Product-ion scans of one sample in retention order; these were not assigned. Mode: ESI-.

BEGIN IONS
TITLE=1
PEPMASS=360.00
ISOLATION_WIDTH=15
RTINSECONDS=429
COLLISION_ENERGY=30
50.1948 16
57.0333 100
59.0124 69
61.9870 24
65.2195 19
67.2311 19
67.5351 18
68.4733 21
69.0331 26
73.0286 28
74.8429 18
84.6327 19
87.0073 84
91.7553 25
92.9268 32
96.9585 37
97.0647 40
99.0438 32
102.9558 53
107.3661 20
112.9842 48
113.0595 37
130.9827 29
134.0364 31
143.0701 20
143.2861 20
172.5126 24
180.9651 26
194.9808 47
222.9762 25
258.8750 22
283.2652 27
297.1526 60
END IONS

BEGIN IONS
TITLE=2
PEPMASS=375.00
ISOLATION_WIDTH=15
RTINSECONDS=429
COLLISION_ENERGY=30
51.7190 14
52.2617 14
53.5568 12
55.2931 11
57.0331 68
58.4463 12
59.0124 47
59.2388 15
59.5812 15
59.6863 13
61.9869 67
66.5279 14
73.0279 25
81.0331 32
83.0489 82
87.0073 71
96.9590 19
97.0646 43
99.0433 25
102.9553 100
111.0802 14
112.9845 49
113.0598 23
121.5729 14
132.4428 17
146.9603 43
158.4578 16
174.9557 40
183.0111 31
210.0721 80
289.5790 17
311.1688 79
369.3003 21
370.3022 19
373.1841 37
END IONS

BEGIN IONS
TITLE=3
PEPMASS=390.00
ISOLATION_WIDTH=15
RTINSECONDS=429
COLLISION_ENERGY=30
50.2036 12
57.0331 59
59.0125 45
59.3380 10
61.4471 13
61.9868 16
62.1654 12
63.3958 10
71.0122 15
73.0280 16
81.0331 26
83.0489 77
87.0074 54
92.9268 21
93.0005 14
97.0646 50
99.0440 21
102.9561 12
106.7671 17
112.9843 100
113.0592 23
115.9193 14
116.9274 14
127.0387 17
153.7944 12
183.0123 24
255.2333 48
272.8484 13
283.2638 22
323.2207 19
325.1844 94
329.2896 19
387.2730 16
END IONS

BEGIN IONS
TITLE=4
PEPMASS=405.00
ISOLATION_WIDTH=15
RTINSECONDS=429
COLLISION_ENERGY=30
57.0334 90
59.0123 69
61.9870 29
62.4439 15
73.0280 26
76.7710 20
76.9684 23
78.1479 15
83.0487 28
84.9892 29
87.0072 77
91.7626 17
92.9265 37
95.0488 38
97.0643 58
99.0435 21
102.9555 64
104.9522 22
112.9845 21
113.0601 27
139.5133 20
161.6761 19
176.9290 23
283.2646 100
339.1981 30
341.2234 33
371.2427 21
389.2547 25
389.5083 18
399.3268 27
400.3350 19
END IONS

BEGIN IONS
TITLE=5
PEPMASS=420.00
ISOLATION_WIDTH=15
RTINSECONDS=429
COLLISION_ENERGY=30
57.0332 22
59.0123 15
73.0278 8
74.0750 6
83.0489 7
85.0282 6
87.0073 17
95.0487 10
97.0647 18
99.9244 21
102.9556 12
108.9947 17
109.0645 6
111.0799 6
112.9842 51
113.0595 8
115.9194 16
130.6491 6
137.7882 6
143.0704 7
146.9594 6
163.3987 7
173.9432 8
174.9517 12
176.8940 6
177.9018 14
194.9816 10
255.2335 9
283.2637 100
284.2672 10
351.2516 32
387.2755 28
388.2762 12
389.2558 17
419.3018 29
420.3047 12
END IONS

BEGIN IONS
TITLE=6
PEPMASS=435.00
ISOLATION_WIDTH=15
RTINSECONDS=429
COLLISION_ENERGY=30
57.0332 99
59.0123 52
60.1526 20
60.3005 19
61.9868 56
62.8115 23
69.3217 22
73.0280 26
83.0487 35
87.0075 73
90.3526 25
92.9264 67
94.9236 34
95.0488 27
96.9587 22
97.0642 48
99.0440 28
99.9244 53
102.9553 98
112.9845 100
113.0597 26
113.4205 22
115.9195 58
130.9431 23
143.0703 27
146.1882 24
170.5238 24
177.9023 30
182.1339 24
254.0789 26
329.3751 24
372.6347 28
403.2719 51
428.2377 27
431.2303 28
433.3192 30
END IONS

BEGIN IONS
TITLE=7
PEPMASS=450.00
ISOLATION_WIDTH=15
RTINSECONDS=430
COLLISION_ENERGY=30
53.9312 8
57.0332 39
57.4307 7
57.4528 8
59.0124 25
60.2909 7
61.9870 16
73.0281 23
83.0487 15
87.0073 37
92.9268 19
97.0646 33
99.0439 15
99.9244 24
102.9556 25
104.9527 11
112.9844 100
113.0595 13
146.9600 20
159.2153 10
194.9816 15
240.1276 9
279.5648 9
283.2634 21
389.2553 15
END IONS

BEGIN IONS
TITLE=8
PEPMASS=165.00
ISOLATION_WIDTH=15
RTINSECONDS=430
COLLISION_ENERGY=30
68.9943 100
69.9977 1
94.9793 1
102.9873 2
111.0801 2
116.9271 1
130.9823 2
153.0911 1
END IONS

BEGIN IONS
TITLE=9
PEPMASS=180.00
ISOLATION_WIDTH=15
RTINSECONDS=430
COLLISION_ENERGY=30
57.0332 15
59.0124 8
61.9869 4
73.0281 7
76.9685 25
83.0488 6
87.0074 13
94.9791 24
95.0486 5
97.0645 14
105.0333 7
108.9948 50
111.0803 11
112.9843 45
115.0386 5
115.9195 8
116.9273 14
118.9649 64
121.0281 4
123.0801 7
125.0957 10
129.0546 5
133.0283 8
135.0441 10
135.0803 4
138.9517 7
141.1271 6
146.9600 100
149.0078 4
153.0182 9
154.9462 55
168.9618 49
174.9545 8
177.0182 30
179.0337 4
180.0301 5
END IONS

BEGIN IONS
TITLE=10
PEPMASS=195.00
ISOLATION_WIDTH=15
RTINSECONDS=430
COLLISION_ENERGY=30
57.0332 13
59.0124 10
61.9869 11
71.0125 6
73.0281 6
83.0489 6
85.0278 4
87.0073 14
99.0074 8
99.9243 8
108.9948 8
109.0645 3
113.0596 6
115.9193 30
123.0107 8
125.0959 9
129.0543 18
130.9427 7
135.0806 5
138.9511 4
139.1117 5
153.0911 4
154.9462 20
155.1069 22
155.1429 4
155.9461 5
168.9619 100
169.9618 11
172.9570 4
177.9025 5
182.9778 21
186.9726 8
191.1074 17
193.0856 3
195.1016 4
195.1385 9
END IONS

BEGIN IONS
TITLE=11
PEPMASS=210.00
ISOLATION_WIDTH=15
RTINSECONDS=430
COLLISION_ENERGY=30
57.0331 26
59.0126 22
71.0123 10
73.0280 8
79.9558 8
83.0487 7
87.0072 16
93.0330 13
97.0643 12
99.0437 8
109.0644 8
115.9195 7
125.0955 11
137.0955 7
139.1108 8
143.0697 11
144.0078 78
151.0024 16
167.1433 7
168.9620 70
169.1588 8
170.9582 8
171.0184 11
171.1015 12
172.0025 9
178.9099 34
180.9649 18
182.9777 100
183.9772 8
184.9740 10
196.9931 12
197.9911 83
200.9884 11
204.0293 18
207.0110 26
207.1378 22
END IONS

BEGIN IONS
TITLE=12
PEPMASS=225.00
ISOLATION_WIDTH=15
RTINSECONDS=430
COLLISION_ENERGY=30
57.0333 24
59.0124 15
73.0281 13
83.0489 12
87.0074 31
92.9266 25
94.9237 12
97.0645 20
99.0435 8
102.9554 19
113.0595 7
125.0958 7
130.9821 28
132.9807 12
135.0811 6
137.0959 9
146.9601 7
148.9759 6
152.9676 26
157.0503 7
157.1221 7
158.9775 10
166.9836 31
167.1434 20
177.9022 16
180.9653 20
181.1587 6
183.1383 12
194.9058 11
194.9814 20
196.9934 100
197.9936 14
198.9918 8
211.1339 16
223.0279 13
225.0542 8
END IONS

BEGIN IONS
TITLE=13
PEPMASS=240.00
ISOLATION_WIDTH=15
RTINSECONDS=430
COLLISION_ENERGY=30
57.0333 38
59.0125 39
71.0126 8
73.0279 13
79.9560 14
83.0488 16
85.0280 10
87.0073 100
97.0642 33
99.0438 20
102.9554 57
104.9523 22
108.0206 12
111.0437 12
111.0803 9
112.9842 22
118.9649 10
127.0385 8
129.0540 9
135.0802 12
139.0752 9
146.9600 56
154.9467 11
171.1016 17
171.1393 8
173.0226 9
173.0450 8
174.9550 46
181.1587 11
195.1378 13
197.1537 10
223.0278 9
225.1501 8
233.1544 17
239.0663 28
239.1281 8
END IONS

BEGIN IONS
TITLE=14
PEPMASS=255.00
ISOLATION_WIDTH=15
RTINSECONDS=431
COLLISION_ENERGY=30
57.0330 1
59.0123 1
87.0071 2
97.0642 1
112.9842 3
255.2325 100
END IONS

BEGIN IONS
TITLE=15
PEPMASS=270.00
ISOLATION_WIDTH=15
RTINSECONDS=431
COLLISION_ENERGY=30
57.0332 25
59.0123 17
61.9869 7
71.0124 6
71.0487 4
73.0279 6
83.0488 7
87.0073 31
87.0439 4
92.9265 13
94.9236 7
96.9587 74
97.0645 12
99.0439 4
102.9550 4
107.0489 5
115.9196 8
121.0282 40
122.5522 4
125.0950 4
127.1031 7
127.1115 58
134.0361 100
147.0077 11
180.9653 5
182.9781 5
233.1539 7
265.1477 34
266.1503 5
267.2326 5
269.0446 5
269.1781 5
269.2123 17
269.2489 75
270.2156 5
270.2516 12
END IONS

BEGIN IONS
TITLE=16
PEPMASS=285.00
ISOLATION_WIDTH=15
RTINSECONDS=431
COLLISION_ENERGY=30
91.7558 1
281.2483 2
283.2639 100
284.2674 20
285.2705 2
END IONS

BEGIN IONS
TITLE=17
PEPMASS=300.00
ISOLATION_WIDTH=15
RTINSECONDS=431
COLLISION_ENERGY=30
57.0331 18
59.0124 17
73.0281 7
83.0487 7
87.0074 25
92.9267 22
93.0331 5
94.9237 13
96.9586 19
97.0641 9
99.0440 6
102.9554 76
108.0201 24
112.9845 41
113.0596 6
146.9600 6
174.9556 5
183.0112 48
184.0181 9
227.2012 5
249.0923 8
277.0869 13
279.0810 8
293.1801 10
295.2291 6
295.2625 7
297.1528 100
297.2437 61
297.2802 72
298.1562 10
298.2493 9
298.2833 14
299.0948 7
299.1526 10
299.1862 9
299.2589 15
END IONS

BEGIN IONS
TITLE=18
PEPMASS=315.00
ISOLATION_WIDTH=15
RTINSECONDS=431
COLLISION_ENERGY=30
57.0332 13
59.0123 6
73.0278 4
79.9559 5
83.0487 3
84.2956 2
87.0074 13
95.0490 3
96.9588 4
97.0643 6
99.0439 11
104.9523 4
112.9843 37
113.0593 2
115.9189 2
146.9600 4
151.5819 2
174.9552 4
183.0110 63
184.0171 8
185.0072 4
194.9795 3
197.0278 4
199.1691 3
216.0084 2
255.2340 2
261.0893 2
309.2802 6
311.1686 100
311.2256 4
311.2618 4
311.2956 12
312.1710 18
313.1667 6
315.1452 2
315.2523 2
END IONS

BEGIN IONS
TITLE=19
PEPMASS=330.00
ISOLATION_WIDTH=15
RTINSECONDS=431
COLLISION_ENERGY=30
57.0332 12
59.0123 5
61.9869 4
68.9944 14
73.0279 6
74.9891 4
83.0486 2
87.0075 12
95.0487 5
96.9586 4
97.0645 5
99.0437 5
113.0596 3
115.9192 4
143.0703 3
166.9931 8
170.0033 2
183.0112 58
184.0157 7
197.0271 5
255.2325 14
256.2356 3
265.1488 3
283.2641 8
311.2764 8
323.2195 5
325.1841 100
325.3112 11
326.1866 20
326.3165 3
327.1826 4
327.3089 44
328.1807 2
328.3110 9
329.2858 12
330.2900 4
END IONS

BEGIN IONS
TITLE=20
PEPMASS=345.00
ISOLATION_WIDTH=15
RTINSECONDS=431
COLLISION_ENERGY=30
50.9592 2
55.6495 2
57.0331 10
59.0122 4
68.3790 2
69.3754 2
69.5485 2
71.0123 3
71.4365 2
75.0075 2
77.5970 2
77.9407 2
83.0486 3
87.0074 9
91.7621 4
97.0644 4
102.9554 4
134.0362 4
141.4889 2
183.0110 29
283.2639 100
284.2673 19
293.4395 2
339.1994 31
339.2893 5
339.3274 16
340.2032 8
340.3270 3
341.2273 3
343.3033 10
END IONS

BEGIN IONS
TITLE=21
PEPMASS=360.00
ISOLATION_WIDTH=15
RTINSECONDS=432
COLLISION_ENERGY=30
57.0331 100
59.0125 60
61.9869 28
65.3001 23
69.3616 20
70.4850 21
70.8759 25
73.0281 53
83.0487 27
84.1657 21
87.0074 85
92.9265 61
94.9236 32
95.0242 20
95.0488 31
97.0645 39
99.0436 41
102.9554 69
109.0652 23
112.3204 24
112.9844 66
113.0594 60
128.0623 23
130.9828 23
157.2999 27
158.9779 42
166.9836 25
180.9655 27
183.1860 21
188.8726 23
194.9810 46
197.0290 22
215.5063 25
222.9745 30
297.1537 30
353.3412 41
END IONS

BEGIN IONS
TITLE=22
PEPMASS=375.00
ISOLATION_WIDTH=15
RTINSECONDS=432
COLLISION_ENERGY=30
53.7122 12
57.0332 64
59.0124 34
61.0780 13
61.9869 46
65.5507 13
70.3483 12
71.0125 14
74.9112 12
81.0332 19
81.9757 13
83.0488 61
87.0075 45
91.7555 31
95.0487 14
96.9587 13
97.0646 52
99.0437 19
102.9554 60
104.9526 15
111.0438 15
112.9843 48
113.0597 19
129.2763 13
143.0704 17
146.9599 36
174.9554 47
183.0110 43
210.0710 89
220.3642 14
255.7808 16
267.9287 16
311.1682 100
323.2317 17
373.1836 39
END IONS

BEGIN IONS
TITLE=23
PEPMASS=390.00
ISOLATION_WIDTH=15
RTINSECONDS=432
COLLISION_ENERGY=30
57.0332 51
59.0124 56
61.9869 17
67.3324 10
71.0122 13
73.0280 19
81.0332 20
83.0489 73
87.0073 62
92.9264 23
92.9997 11
95.0490 17
96.9588 15
97.0645 38
99.0438 12
105.9849 12
108.0205 14
112.9842 100
113.0596 14
115.9195 13
116.9272 14
127.5663 11
143.0704 17
149.9647 12
153.8453 10
175.9576 11
183.0122 18
191.2412 12
203.6742 11
251.6580 12
255.2332 54
283.2647 20
312.9458 14
323.2205 24
325.1842 84
326.1865 14
END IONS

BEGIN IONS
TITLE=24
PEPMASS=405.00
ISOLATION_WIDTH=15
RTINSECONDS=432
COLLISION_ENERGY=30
51.4300 16
57.0332 100
59.0124 67
73.6765 18
83.0485 24
83.8006 21
87.0074 89
92.9266 61
94.9235 49
95.0487 32
97.0645 64
99.0438 27
102.9554 73
112.9845 47
113.0598 56
115.9198 34
137.0943 25
153.0917 20
266.0530 24
278.3017 28
283.2640 61
323.2647 23
339.2012 70
389.2543 23
399.3300 47
END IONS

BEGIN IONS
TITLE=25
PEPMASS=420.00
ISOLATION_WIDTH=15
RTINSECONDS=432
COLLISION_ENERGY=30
57.0332 30
59.0124 22
73.0281 14
83.0489 12
85.0281 14
87.0073 29
91.7620 15
92.9262 9
94.9236 9
95.0486 17
97.0646 20
99.0435 12
99.9245 15
102.9555 13
108.9950 17
111.0804 12
112.9844 53
113.0597 14
115.9194 12
129.0548 8
143.0701 9
146.9598 9
173.9431 14
176.8946 9
177.9024 20
177.9385 12
194.9051 9
194.9817 14
222.9751 8
227.7229 8
283.2634 100
284.2678 18
351.2523 24
387.2747 37
389.2498 13
419.3017 28
END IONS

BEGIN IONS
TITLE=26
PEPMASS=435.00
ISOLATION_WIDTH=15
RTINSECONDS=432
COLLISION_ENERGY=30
57.0332 91
59.0125 35
60.4104 16
61.9869 43
65.5046 15
66.0326 14
68.4074 17
73.0280 39
74.9221 16
83.0485 22
84.1017 17
87.0072 50
92.1273 16
92.9267 61
94.9236 27
94.9543 17
96.9585 20
97.0644 62
97.6928 18
99.0436 34
99.9244 30
102.9554 100
104.9523 27
112.9843 95
113.0600 24
115.9193 35
146.4803 18
159.8140 18
164.9275 18
177.9028 24
403.2690 39
END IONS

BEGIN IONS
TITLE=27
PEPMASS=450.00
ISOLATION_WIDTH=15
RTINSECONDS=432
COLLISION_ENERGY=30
52.7629 6
57.0331 39
59.0124 23
61.9870 19
66.3333 8
73.0280 14
83.0488 13
87.0073 38
89.6866 8
92.9264 14
93.1725 8
94.9237 12
95.0486 9
97.0645 27
99.0436 8
99.9244 11
102.9558 18
104.9531 10
111.0441 10
112.9844 100
113.0595 12
143.0701 11
150.1034 7
164.3958 10
174.9545 9
204.8951 8
217.1583 9
283.2641 19
311.1693 11
END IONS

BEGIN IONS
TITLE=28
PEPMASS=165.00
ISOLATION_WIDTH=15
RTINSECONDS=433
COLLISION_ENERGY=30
68.9944 100
69.9977 1
94.9792 1
102.9873 2
111.0803 1
116.9272 1
130.9824 2
153.0907 1
END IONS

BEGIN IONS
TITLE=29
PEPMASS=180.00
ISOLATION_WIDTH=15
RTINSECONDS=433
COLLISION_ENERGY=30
57.0331 12
59.0124 11
61.9869 8
76.9687 27
83.0123 5
83.0488 8
85.0279 5
87.0073 22
94.9792 23
97.0645 14
108.9950 54
110.9742 7
110.9910 5
111.0805 18
112.9843 57
115.9196 10
116.9272 16
118.9650 60
123.0803 5
125.0959 8
133.0282 10
135.0442 6
135.0804 5
138.9511 5
141.0908 6
146.9601 100
149.0075 6
150.9881 7
153.0186 9
154.9462 61
168.9621 53
172.9572 8
174.9551 7
177.0186 33
179.0346 5
179.0714 5
END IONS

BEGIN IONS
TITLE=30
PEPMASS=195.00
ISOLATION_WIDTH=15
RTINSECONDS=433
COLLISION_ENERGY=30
57.0332 10
59.0123 8
61.9870 19
73.0281 4
76.9686 4
83.0489 8
87.0074 11
97.0644 4
99.9246 8
108.9948 6
111.0440 6
113.0593 5
115.9195 33
116.9194 4
121.0283 4
123.0103 10
125.0959 6
129.0546 14
130.9430 9
135.0441 5
135.0800 6
139.1114 4
152.9673 9
153.0913 5
154.9460 22
155.1068 18
168.9620 100
169.9614 13
170.9599 4
177.9022 5
182.9776 20
183.1023 4
186.9730 8
191.1071 8
193.0855 5
195.1385 9
END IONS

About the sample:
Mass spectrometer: Thermo Q Exactive Orbitrap
This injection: method: negative ion mode, C18 reversed phase; material: small molecule standard mixes; run type: standard; sample source: standards (STD); pulldowngroup: standards; chromatography: Reversed phase; Thermo Hypersil GOLD aQ C18 (100 x 2.1mm,1.9um)
Title: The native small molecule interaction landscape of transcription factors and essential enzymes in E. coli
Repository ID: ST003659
